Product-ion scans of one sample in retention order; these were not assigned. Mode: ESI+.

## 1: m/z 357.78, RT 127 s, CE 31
196.12 999
268.24 118
269.10 431
270.15 121
287.00 117
298.24 134
299.19 135
311.25 232
312.27 232
326.08 297
330.19 138
339.11 347
340.12 423
348.71 119

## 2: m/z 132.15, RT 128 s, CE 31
86.12 999

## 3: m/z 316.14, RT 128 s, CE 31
270.12 999
271.11 145

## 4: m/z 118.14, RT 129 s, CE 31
72.21 999

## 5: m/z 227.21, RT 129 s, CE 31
100.11 60
117.24 20
209.17 999
210.17 35

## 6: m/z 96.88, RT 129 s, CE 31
55.16 148
67.18 26
68.16 53
69.14 604
70.00 22
79.14 999
97.11 58

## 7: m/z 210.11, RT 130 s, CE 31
191.13 260
192.14 999
193.11 386

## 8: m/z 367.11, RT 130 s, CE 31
229.21 119
271.05 38
331.15 116
349.12 999

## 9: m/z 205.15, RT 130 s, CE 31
188.17 999

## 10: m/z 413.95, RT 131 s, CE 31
146.10 28
188.14 313
191.14 49
192.16 171
193.25 75
205.08 920
210.07 999

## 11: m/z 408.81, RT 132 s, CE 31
146.21 21
188.12 252
205.09 999

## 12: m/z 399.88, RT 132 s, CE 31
188.06 213
189.29 90
205.14 999
206.15 237
326.33 87
329.45 97
337.15 84
354.92 111
356.26 91
381.18 77
382.29 218
383.50 83
389.84 105
400.20 79

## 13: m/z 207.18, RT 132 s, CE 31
189.10 999
190.09 153

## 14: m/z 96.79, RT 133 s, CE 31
69.34 999

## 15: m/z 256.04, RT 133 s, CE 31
239.15 999

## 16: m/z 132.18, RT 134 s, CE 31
86.17 999

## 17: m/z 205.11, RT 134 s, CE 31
188.17 999

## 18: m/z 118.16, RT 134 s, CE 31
72.10 999

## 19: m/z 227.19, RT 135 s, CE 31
100.24 64
209.18 999
210.27 26

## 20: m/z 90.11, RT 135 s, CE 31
58.11 30
61.32 345
62.06 492
72.11 999
73.13 101
90.14 36

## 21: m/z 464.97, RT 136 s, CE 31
161.11 41
189.08 100
286.20 40
317.31 34
391.48 36
395.51 81
400.54 35
401.94 30
409.30 38
438.12 59
444.20 999
446.30 57
447.22 32
452.91 298

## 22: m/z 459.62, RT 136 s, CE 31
156.10 680
157.19 75
368.06 455
368.70 88
377.21 108
412.27 164
426.88 158
427.52 115
443.15 412
443.87 131
445.41 111
446.23 365
450.48 999
451.20 115

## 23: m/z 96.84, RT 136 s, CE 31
55.21 659
67.07 95
69.10 926
70.29 31
79.20 999
80.24 24
97.13 143

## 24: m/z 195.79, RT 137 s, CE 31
133.10 25
137.16 33
151.13 26
154.16 69
164.00 999
167.15 38
177.12 58
178.09 62
179.09 26

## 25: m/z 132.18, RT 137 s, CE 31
86.22 999

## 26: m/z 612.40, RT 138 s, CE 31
377.20 52
451.33 64
490.25 76
508.23 107
526.54 77
551.44 80
554.51 82
556.59 87
560.73 114
569.17 183
574.73 999
575.68 85
594.28 154
600.33 408

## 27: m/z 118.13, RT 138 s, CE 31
72.07 999

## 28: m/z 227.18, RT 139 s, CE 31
100.12 62
117.14 22
209.15 999
210.18 21

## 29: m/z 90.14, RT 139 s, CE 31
59.03 20
60.01 32
61.09 208
62.04 776
72.09 999
73.08 72
90.18 33

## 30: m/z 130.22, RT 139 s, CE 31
57.15 147
74.12 999
75.18 33
84.06 21
130.18 426

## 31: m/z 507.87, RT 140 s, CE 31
225.11 246
394.86 43
401.74 54
415.30 163
446.33 147
450.83 203
455.66 41
464.75 463
465.84 119
484.33 497
485.01 275
489.85 203
495.10 41
495.81 999

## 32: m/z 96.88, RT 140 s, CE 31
55.21 559
56.88 48
67.74 83
69.10 999
79.18 768
97.17 127

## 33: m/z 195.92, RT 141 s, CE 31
152.13 68
153.11 236
154.16 33
163.89 999
177.12 37
178.07 38
179.11 28

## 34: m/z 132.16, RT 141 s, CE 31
86.08 999

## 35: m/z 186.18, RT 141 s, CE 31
110.06 831
111.15 97
123.17 113
127.20 151
139.09 242
140.21 158
142.78 140
154.09 84
157.04 255
158.09 91
167.09 999
168.08 419
169.03 739
170.03 422

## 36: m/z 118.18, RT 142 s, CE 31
72.11 999

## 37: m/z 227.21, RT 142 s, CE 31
100.13 61
209.17 999
210.20 31

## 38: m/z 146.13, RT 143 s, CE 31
85.09 999
86.17 141
99.17 83
100.19 40
103.15 61
118.16 28
127.05 650
128.09 155
129.02 57
146.11 49

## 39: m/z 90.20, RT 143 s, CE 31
58.09 35
61.25 209
61.97 661
71.08 28
72.11 999
73.06 20

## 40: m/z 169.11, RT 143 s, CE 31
107.09 100
109.11 91
123.15 171
124.15 69
125.13 45
126.26 32
133.21 29
136.96 484
140.33 67
141.11 592
150.20 140
151.13 999
152.06 87
155.00 26

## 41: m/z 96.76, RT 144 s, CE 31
55.19 496
56.20 20
68.56 125
69.21 669
79.14 999
96.99 38

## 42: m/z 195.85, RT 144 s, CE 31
163.93 999
177.08 35
178.08 40

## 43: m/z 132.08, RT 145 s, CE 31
86.15 999

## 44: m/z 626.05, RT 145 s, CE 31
249.24 26
267.18 35
284.12 24
306.17 55
325.15 50
363.20 76
480.27 623
481.27 134
542.00 61
557.23 29
575.23 999
576.30 242
616.83 174
617.53 97

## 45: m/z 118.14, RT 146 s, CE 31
72.15 999

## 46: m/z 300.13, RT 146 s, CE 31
283.14 999

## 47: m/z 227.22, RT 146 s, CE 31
100.13 66
114.11 32
117.19 20
209.16 999
210.18 54

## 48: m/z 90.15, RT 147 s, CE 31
57.28 29
58.17 26
59.17 41
61.01 169
62.02 596
72.12 999

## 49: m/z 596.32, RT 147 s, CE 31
394.91 39
403.71 43
452.40 177
460.62 999
479.28 42
487.95 534
488.97 63
492.90 103
501.97 911
502.98 85
525.90 174
526.89 44
542.49 36
583.14 46

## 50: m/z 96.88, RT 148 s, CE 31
55.09 316
67.12 232
68.60 121
69.24 822
79.05 999
97.22 30

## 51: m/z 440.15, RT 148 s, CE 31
135.15 50
152.10 332
153.16 34
176.19 22
194.16 21
223.14 999
224.11 118
267.22 23
393.88 21
422.33 39

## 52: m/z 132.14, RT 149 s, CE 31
86.11 999

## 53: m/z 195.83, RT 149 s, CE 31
89.20 27
133.12 36
150.19 22
151.06 43
153.20 21
154.07 39
163.92 999
167.15 38
177.06 87
178.06 98
179.17 38
181.74 21

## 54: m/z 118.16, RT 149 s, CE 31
72.11 999

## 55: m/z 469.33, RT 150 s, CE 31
161.09 39
189.13 101
286.18 36
317.29 35
344.73 26
400.78 25
402.45 86
407.37 51
416.33 42
442.75 42
446.28 58
448.83 999
451.40 25
457.53 260

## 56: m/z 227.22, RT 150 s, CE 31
100.12 63
209.15 999
210.19 38

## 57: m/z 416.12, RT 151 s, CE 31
343.08 43
399.04 999

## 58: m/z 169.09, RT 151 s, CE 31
150.34 55
151.13 999

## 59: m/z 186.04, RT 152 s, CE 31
110.09 999
111.14 151
139.00 26
157.04 27
167.10 308
168.08 80
169.09 102
170.14 22

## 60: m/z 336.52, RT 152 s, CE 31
132.05 56
278.18 164
290.08 134
291.24 96
292.24 82
293.14 85
295.08 999
303.17 199
304.12 69
308.18 109
309.28 153
317.22 66
318.24 142
319.18 208

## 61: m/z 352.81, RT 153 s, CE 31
123.08 82
162.19 154
202.01 120
214.07 305
215.03 250
216.07 308
217.17 127
232.08 66
294.15 540
311.20 999
312.23 61
325.14 82
334.21 152
335.09 176

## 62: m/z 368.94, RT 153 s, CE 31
185.12 999
205.19 67
295.15 96
297.14 408
324.14 168
338.16 167
339.11 274
340.19 79
341.21 76
350.23 75
351.25 99
353.28 102
360.15 132
361.22 66

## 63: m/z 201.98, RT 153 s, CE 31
111.09 124
127.06 152
129.07 266
142.10 320
143.22 296
155.09 191
156.10 335
159.10 999
160.11 162
173.24 114
174.15 126
183.08 390
184.07 796
185.10 854

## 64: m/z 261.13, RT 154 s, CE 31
86.12 227
132.10 999
198.18 47
229.06 21
243.21 77
244.15 258

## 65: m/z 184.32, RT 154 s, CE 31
109.34 98
110.11 999
138.99 27
157.02 26
166.25 22
167.07 306

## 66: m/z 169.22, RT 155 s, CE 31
150.24 157
151.15 999
152.19 20

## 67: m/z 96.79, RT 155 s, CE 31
55.10 684
67.10 109
68.15 21
69.22 871
70.07 42
79.10 999
97.12 93

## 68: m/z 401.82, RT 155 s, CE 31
251.10 376
342.19 235
344.34 221
357.09 530
358.20 554
360.01 300
370.18 195
372.23 446
373.13 177
381.15 744
383.50 429
384.20 265
385.26 999
386.26 247

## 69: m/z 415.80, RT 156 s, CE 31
326.95 81
338.06 95
338.92 78
355.34 293
356.07 999
356.84 76
371.10 110
384.05 72
385.28 106
397.08 382
398.12 535
399.11 645
400.93 71
406.52 70

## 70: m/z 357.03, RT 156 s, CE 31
340.09 999

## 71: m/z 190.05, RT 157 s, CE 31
144.05 72
171.96 999
173.08 87
190.02 242

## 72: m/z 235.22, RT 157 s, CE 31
86.13 999
87.19 40

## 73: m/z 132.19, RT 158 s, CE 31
86.22 999

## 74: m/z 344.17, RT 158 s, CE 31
327.21 999

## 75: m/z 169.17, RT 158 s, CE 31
150.22 263
151.12 999
152.12 54

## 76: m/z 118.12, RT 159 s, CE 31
72.07 999

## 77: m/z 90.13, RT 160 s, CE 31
58.18 27
60.98 222
61.98 742
72.03 999
73.17 56
90.09 22

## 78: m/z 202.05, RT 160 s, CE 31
154.14 35
155.10 166
156.09 999
184.98 61

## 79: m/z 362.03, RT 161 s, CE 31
344.13 999

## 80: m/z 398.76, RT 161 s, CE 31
154.16 120
156.01 116
200.10 999
246.13 128
285.05 117
308.31 152
333.33 139
352.16 759
353.20 147
354.11 284
380.20 632
381.19 188
382.12 212
383.10 155

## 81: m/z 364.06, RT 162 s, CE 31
345.15 530
346.11 999

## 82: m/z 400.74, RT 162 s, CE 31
154.12 119
156.06 104
200.03 999
201.18 145
202.10 915

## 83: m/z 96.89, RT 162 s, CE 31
55.15 249
67.05 84
69.17 683
79.08 999
80.61 135

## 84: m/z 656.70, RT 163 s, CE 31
245.07 45
546.11 25
563.15 38
569.37 28
591.02 37
595.54 300
619.00 27
623.36 85
630.17 36
636.72 40
638.85 31
643.20 101
644.85 999
647.63 122

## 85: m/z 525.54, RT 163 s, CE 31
217.16 132
245.03 273
319.31 44
416.11 59
427.28 58
473.44 58
476.66 246
483.79 999
484.56 162
500.29 46
510.98 91
511.60 774
514.73 269
515.74 193

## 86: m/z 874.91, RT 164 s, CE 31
664.15 749
720.71 316
793.58 845
816.80 232
817.50 268
822.90 999
823.52 781
829.52 350
830.62 428
836.33 678
836.97 468
853.25 480
862.56 551
863.22 744

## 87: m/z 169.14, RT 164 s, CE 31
150.11 299
151.12 999
152.10 92

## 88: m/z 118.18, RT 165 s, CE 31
72.11 999

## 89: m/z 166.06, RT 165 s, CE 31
119.19 56
120.13 999
121.05 46
123.12 94
132.04 20
133.03 263
133.98 82
134.98 72
136.17 27
137.08 90
138.14 331
146.98 51
148.28 142
149.01 629

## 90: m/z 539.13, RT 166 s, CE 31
377.21 999

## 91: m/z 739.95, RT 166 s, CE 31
235.16 197
263.03 201
644.66 899
645.53 159
663.95 84
669.68 140
670.40 105
674.23 999
675.36 96
681.13 110
681.93 400
687.48 201
699.01 151
726.51 85

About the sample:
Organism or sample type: Rattus norvegicus
Acquired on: Thermo Q Exactive Orbitrap
Material: brain tissue
Method: positive mode, reversed phase C18-PFP
Sample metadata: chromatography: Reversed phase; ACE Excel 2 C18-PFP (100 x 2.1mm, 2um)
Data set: Cocaine administration and withdrawal
